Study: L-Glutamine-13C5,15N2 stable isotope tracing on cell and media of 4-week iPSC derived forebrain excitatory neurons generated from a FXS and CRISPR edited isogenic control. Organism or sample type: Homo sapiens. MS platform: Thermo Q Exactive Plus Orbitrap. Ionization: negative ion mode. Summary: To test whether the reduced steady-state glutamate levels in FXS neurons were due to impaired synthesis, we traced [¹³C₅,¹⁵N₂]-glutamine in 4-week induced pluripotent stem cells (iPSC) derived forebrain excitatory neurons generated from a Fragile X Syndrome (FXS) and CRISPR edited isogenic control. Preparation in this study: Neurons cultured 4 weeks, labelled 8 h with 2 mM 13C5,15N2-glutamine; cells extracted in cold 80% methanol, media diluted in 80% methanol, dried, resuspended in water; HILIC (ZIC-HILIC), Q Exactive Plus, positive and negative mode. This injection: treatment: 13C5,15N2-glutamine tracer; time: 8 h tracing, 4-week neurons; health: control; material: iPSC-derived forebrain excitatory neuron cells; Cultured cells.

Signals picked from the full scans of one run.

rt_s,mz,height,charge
517,165.074,6.0e4,-
517,105.018,5.8e4,-
519,72.992,5.6e4,-
520,164.046,2.6e5,-
520,203.093,2.4e5,-
520,225.089,2.4e5,1
520,228.089,2.3e5,-
520,138.030,2.1e5,-
520,174.078,2.1e5,-
520,158.071,1.9e5,-
520,120.019,1.9e5,-
520,117.020,1.9e5,-
520,243.100,1.9e5,-
520,211.073,1.8e5,-
520,230.105,1.7e5,-
520,162.078,1.7e5,-
520,255.100,1.6e5,-
520,232.084,1.6e5,-
520,132.019,1.4e5,-
520,140.046,1.4e5,-
520,229.084,1.4e5,-
520,226.073,1.3e5,-
520,94.003,1.3e5,-
520,242.105,1.3e5,-
520,239.105,1.2e5,-
520,241.084,1.1e5,-
520,251.105,1.1e5,-
520,252.100,1.1e5,-
520,267.100,1.1e5,-
520,223.074,1.1e5,-
520,244.084,1.0e5,-
520,182.058,1.0e5,-
520,115.014,1.0e5,-
520,269.116,9.6e4,-
520,149.054,9.6e4,-
520,240.089,9.5e4,-
520,253.085,9.3e4,-
520,230.068,9.2e4,-
520,282.111,9.2e4,-
520,227.107,9.2e4,-
520,176.046,9.1e4,-
520,201.089,9.1e4,-
520,246.100,9.1e4,-
520,220.084,9.1e4,-
520,118.004,9.0e4,-
520,92.032,8.9e4,-
520,184.007,8.8e4,-
520,266.116,8.5e4,-
520,215.068,8.2e4,-
520,153.030,7.8e4,-
520,257.116,7.6e4,1
520,231.981,6.7e4,-
520,238.085,6.7e4,-
520,248.079,6.7e4,-
520,264.101,6.6e4,-
520,125.071,6.6e4,-
520,273.111,6.4e4,-
520,278.116,6.3e4,-
520,229.073,6.3e4,-
520,258.100,6.2e4,-
520,149.082,6.2e4,-
520,231.088,6.2e4,-
520,226.109,6.2e4,-
520,126.030,6.2e4,-
520,281.116,6.2e4,-
520,238.109,6.0e4,-
520,208.097,6.0e4,-
520,253.121,5.9e4,-
520,239.069,5.9e4,-
520,256.095,5.8e4,-
520,270.111,5.6e4,-
520,242.069,5.6e4,-
520,227.068,5.6e4,-
521,96.968,2.0e5,-
521,78.958,9.4e4,-
521,127.075,6.1e4,-
523,160.061,4.2e5,-
523,147.029,2.8e5,-
523,132.029,2.5e5,-
523,91.049,1.3e5,-
523,398.131,1.1e5,1
523,470.208,9.3e4,1
523,182.043,6.3e4,-
523,239.040,5.9e4,-
524,187.062,4.5e5,-
524,202.073,4.3e5,-
524,184.062,3.3e5,-
524,213.089,3.1e5,-
524,174.066,2.8e5,-
524,200.094,2.4e5,-
524,156.056,2.3e5,-
524,185.046,1.3e5,-
524,115.029,1.2e5,-
524,190.062,1.2e5,-
524,149.035,1.1e5,-
524,172.051,1.0e5,-
524,212.057,9.4e4,-
524,218.068,9.4e4,-
524,219.088,8.2e4,-
524,158.025,8.1e4,-
524,170.046,8.0e4,-
524,218.104,7.7e4,-
524,158.054,7.6e4,-
524,174.088,7.1e4,-
524,268.096,6.9e4,-
524,144.019,6.7e4,-
524,152.082,6.4e4,-
524,192.077,6.2e4,-
524,141.030,6.1e4,-
524,108.032,5.7e4,-
525,469.205,4.1e5,-
526,172.062,4.4e5,-
526,93.008,4.0e5,-
526,146.035,3.6e5,-
526,119.024,3.5e5,-
526,116.024,3.3e5,-
526,158.046,2.5e5,-
526,196.062,2.2e5,-
526,123.019,2.1e5,-
526,89.013,2.1e5,-
526,178.061,2.0e5,-
526,200.057,1.8e5,-
526,199.062,1.6e5,-
526,205.073,1.6e5,-
526,142.040,1.5e5,-
526,213.078,1.5e5,-
526,155.035,1.2e5,-
526,217.073,1.1e5,-
526,148.062,9.1e4,-
526,197.083,8.8e4,-
526,122.071,8.6e4,-
526,119.043,7.9e4,-
526,207.088,7.8e4,-
526,187.073,7.6e4,-
526,80.010,7.3e4,-
526,187.081,7.0e4,-
526,271.095,6.8e4,-
526,137.071,6.2e4,-
526,254.105,6.1e4,-
527,476.179,7.7e4,-
529,194.012,6.9e4,-
530,373.129,1.4e5,-
532,176.043,2.7e5,-
533,341.109,4.0e5,1
533,232.925,2.4e5,-
533,117.055,1.1e5,-
533,194.939,8.9e4,-
533,227.108,8.5e4,-
533,163.039,6.4e4,-
533,162.055,6.0e4,-
533,188.939,5.9e4,-
533,208.097,5.7e4,-
535,74.992,1.7e5,-
535,155.946,6.8e4,-
535,363.091,6.8e4,1
535,216.036,6.3e4,-
536,258.921,5.9e4,-
537,404.105,1.9e5,-
537,377.086,1.5e5,-
537,208.934,7.5e4,-
537,246.930,5.9e4,-
537,212.057,5.8e4,-
539,175.024,1.2e5,-
539,221.067,1.1e5,-
539,243.049,9.7e4,-
539,219.088,5.9e4,-
539,281.116,1.1e5,-
542,123.030,7.1e4,-
542,170.056,7.0e4,-
543,278.034,1.7e5,-
543,208.028,6.7e4,-
543,167.057,6.6e4,-
545,198.954,6.0e4,-
546,228.089,2.1e5,-
546,243.100,1.3e5,-
546,239.105,1.1e5,-
546,229.084,1.1e5,-
546,231.089,7.6e4,-
546,271.095,6.8e4,-
546,227.069,6.0e4,-
548,191.019,1.2e5,-
549,94.003,1.6e5,-
549,255.100,1.3e5,1
549,104.024,1.1e5,-
549,207.088,9.7e4,-
549,201.089,9.2e4,-
549,115.014,9.0e4,-
549,187.073,8.3e4,-
549,84.019,8.3e4,-
549,152.082,8.2e4,-
549,131.043,7.7e4,-
549,233.982,7.7e4,-
549,192.077,7.7e4,-
549,149.082,6.5e4,-
549,182.056,6.4e4,-
549,273.975,6.1e4,-
549,150.055,6.0e4,-
550,212.000,2.0e5,-
550,74.992,1.7e5,-
550,168.009,8.5e4,-
